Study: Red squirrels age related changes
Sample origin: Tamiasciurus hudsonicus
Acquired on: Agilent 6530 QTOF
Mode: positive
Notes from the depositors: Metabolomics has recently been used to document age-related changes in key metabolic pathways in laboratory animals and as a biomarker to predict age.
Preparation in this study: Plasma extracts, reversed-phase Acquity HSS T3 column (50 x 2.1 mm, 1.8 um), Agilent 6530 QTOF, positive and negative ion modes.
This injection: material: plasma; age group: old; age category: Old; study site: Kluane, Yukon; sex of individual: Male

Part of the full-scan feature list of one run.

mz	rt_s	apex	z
913.747	1633	6.2e3	-
816.689	1634	3.8e3	-
923.738	1634	3.1e3	-
899.752	1635	4.8e3	1
701.550	1635	2.9e3	1
186.982	1635	1.5e4	-
896.760	1635	4.2e3	1
142.990	1636	5.2e3	-
98.962	1636	3.3e3	-
159.983	1637	6.2e3	-
891.713	1638	3.8e3	-
173.961	1639	7.2e3	-
949.737	1639	3.1e3	-
935.743	1639	8.3e3	1
889.694	1639	7.0e3	1
868.728	1640	5.7e3	-
827.696	1640	5.5e3	1
888.665	1640	4.3e3	-
866.678	1640	1.8e4	1
878.727	1640	1.0e4	-
672.579	1641	6.5e3	1
608.998	1641	2.9e3	-
711.571	1641	5.4e3	1
167.068	1642	3.0e3	-
145.955	1643	1.7e4	-
930.817	1643	4.5e3	-
865.721	1644	8.0e3	-
143.031	1644	3.8e3	-
185.988	1644	3.1e3	-
869.732	1644	3.6e3	-
214.987	1644	2.9e3	-
801.670	1646	4.0e3	-
138.972	1646	3.9e3	-
865.709	1647	9.7e3	-
936.758	1647	3.8e3	-
864.647	1647	1.2e4	-
440.809	1647	4.4e3	2
101.965	1648	5.5e3	-
676.622	1648	1.3e4	1
654.641	1649	9.0e3	1
834.678	1649	6.0e3	1
99.969	1649	1.4e4	-
655.641	1649	4.2e3	1
155.003	1650	3.6e3	-
305.017	1650	3.0e3	-
892.700	1650	3.6e3	-
895.730	1651	3.5e3	-
925.746	1651	3.0e3	-
631.529	1652	4.4e3	1
900.776	1652	3.5e3	-
893.716	1652	5.6e3	-
135.926	1652	3.3e3	-
711.596	1652	3.0e3	-
758.584	1653	3.4e3	1
367.336	1654	4.3e3	-
74.097	1655	3.9e3	-
695.697	1656	4.5e3	1
869.705	1657	5.5e3	-
667.670	1657	3.4e3	-
917.719	1659	9.2e3	1
868.692	1659	7.4e3	-
182.971	1659	5.8e3	-
912.747	1659	1.3e4	-
205.988	1660	2.9e3	-
959.756	1660	2.8e3	-
158.999	1660	3.0e3	-
110.008	1661	3.3e3	-
830.668	1661	2.9e3	1
710.644	1661	2.8e3	-
893.725	1662	6.2e3	-
719.561	1663	3.2e3	1
925.741	1664	3.5e3	-
894.732	1665	4.2e3	-
787.615	1666	3.9e3	-
608.998	1667	3.4e3	-
305.016	1668	3.0e3	-
648.630	1668	1.4e4	1
630.619	1669	7.6e3	1
672.593	1669	6.8e3	-
693.549	1669	4.4e3	1
176.953	1670	5.3e3	-
760.611	1670	5.1e3	1
803.692	1671	3.9e3	1
182.972	1671	5.2e3	-
955.777	1671	2.8e3	-
167.068	1671	2.8e3	-
949.738	1672	6.9e3	-
925.752	1672	3.8e3	-
824.682	1673	6.0e3	-
672.580	1673	4.7e3	-
802.672	1673	3.0e3	-
954.777	1674	4.6e3	-
950.741	1674	4.4e3	1
953.761	1675	6.8e3	-
885.691	1678	3.0e3	-
914.754	1678	3.3e3	-
930.802	1679	5.8e3	-
427.829	1679	4.5e3	2
928.815	1680	4.0e3	-
427.328	1680	6.8e3	1
939.762	1680	4.3e3	-
892.712	1681	2.8e3	-
925.755	1681	3.1e3	-
890.685	1683	3.9e3	-
940.790	1683	2.8e3	-
926.815	1683	1.2e4	1
619.528	1683	4.0e3	1
955.780	1683	2.9e3	-
910.755	1685	3.9e3	-
914.766	1685	2.8e3	-
900.786	1686	7.6e3	-
167.067	1686	2.8e3	-
901.767	1689	2.9e3	-
841.714	1689	4.0e3	1
700.538	1690	6.7e3	-
933.739	1690	4.8e3	-
670.576	1690	3.5e3	-
699.535	1691	1.3e4	-
912.784	1691	5.2e3	-
710.634	1693	4.7e3	-
460.357	1693	2.8e3	-
624.631	1693	8.8e3	1
646.612	1694	6.1e3	-
647.602	1694	3.8e3	-
688.573	1695	1.8e4	1
912.797	1695	4.7e3	-
697.598	1696	5.0e3	-
305.019	1696	3.3e3	-
696.594	1697	8.9e3	-
725.625	1698	4.7e3	1
634.511	1698	3.1e3	-
704.562	1698	2.8e3	-
753.657	1699	3.3e3	-
856.691	1699	7.0e3	1
633.507	1699	6.7e3	-
703.556	1700	1.3e4	-
311.222	1700	3.1e3	-
724.626	1701	8.5e3	-
752.655	1701	5.2e3	-
690.637	1701	9.5e3	1
668.655	1702	1.3e4	1
882.761	1702	9.3e3	-
881.758	1703	1.4e4	-
293.211	1704	3.1e3	-
930.781	1704	8.2e3	1
158.997	1704	3.0e3	-
158.012	1704	2.9e3	-
605.551	1707	4.5e3	1
886.686	1707	2.9e3	-
883.761	1708	4.2e3	-
847.592	1709	5.2e3	1
958.801	1709	2.9e3	-
618.620	1710	1.4e4	1
182.974	1711	5.1e3	-
367.336	1711	5.8e3	-
901.770	1712	3.0e3	-
305.019	1714	3.3e3	-
866.694	1714	3.2e3	1
856.728	1714	2.8e3	-
940.783	1715	3.0e3	-
844.681	1715	1.4e4	1
929.762	1715	8.4e3	-
896.730	1716	7.3e3	1
932.784	1716	5.9e3	-
885.685	1716	4.2e3	1
167.011	1717	6.9e3	-
879.739	1718	5.9e3	1
913.788	1718	3.9e3	-
669.560	1718	3.5e3	-
933.768	1718	3.5e3	-
895.725	1719	1.2e4	-
673.587	1719	4.1e3	1
855.742	1719	3.9e3	-
891.723	1719	3.2e3	-
393.298	1719	3.1e3	-
927.074	1720	1.1e4	-
844.913	1720	1.0e4	-
883.006	1720	8.7e3	-
903.059	1720	4.4e3	-
703.742	1720	3.3e3	-
950.009	1720	3.3e3	-
913.053	1721	4.5e3	-
786.817	1721	4.0e3	1
941.053	1721	3.0e3	-
688.747	1721	4.4e3	1
934.035	1721	3.8e3	-
955.054	1721	3.2e3	-
928.073	1722	7.7e3	1
885.936	1722	3.6e3	-
305.069	1722	3.3e3	-
900.039	1722	1.7e4	-
925.037	1722	2.8e3	-
939.017	1723	1.6e4	-
915.967	1724	1.0e4	-
167.078	1725	3.2e3	-
659.695	1725	4.5e3	1
669.727	1726	3.5e3	-
897.985	1726	4.5e3	-
143.036	1726	3.9e3	-
817.934	1727	3.5e3	1
870.965	1727	2.8e3	-
305.066	1729	3.2e3	-
903.052	1736	3.5e3	-
829.938	1738	5.8e3	1
629.706	1738	3.1e3	-
823.899	1744	2.9e3	-
305.068	1745	3.1e3	-
929.058	1745	2.8e3	-
674.759	1748	3.5e3	-
911.009	1748	3.4e3	-
894.955	1750	6.8e3	-
821.888	1750	4.0e3	1
870.978	1752	4.1e3	-
660.792	1755	5.3e3	-
638.804	1755	4.0e3	1
903.047	1755	2.9e3	-
870.945	1760	1.7e4	1
897.968	1761	4.1e3	-
305.068	1762	3.2e3	-
705.765	1762	2.9e3	-
889.947	1762	2.9e3	-
629.706	1763	4.1e3	-
957.020	1766	3.9e3	-
958.050	1767	3.9e3	-
927.028	1769	4.9e3	-
167.078	1769	3.0e3	-
928.018	1770	6.4e3	-
901.035	1770	3.5e3	-
911.982	1771	3.6e3	-
890.968	1771	3.5e3	-
809.878	1772	3.4e3	-
810.872	1773	2.8e3	-
723.921	1775	2.9e3	1
695.866	1776	3.0e3	1
674.762	1783	3.8e3	-
384.409	1786	4.3e3	1
820.872	1786	2.9e3	-
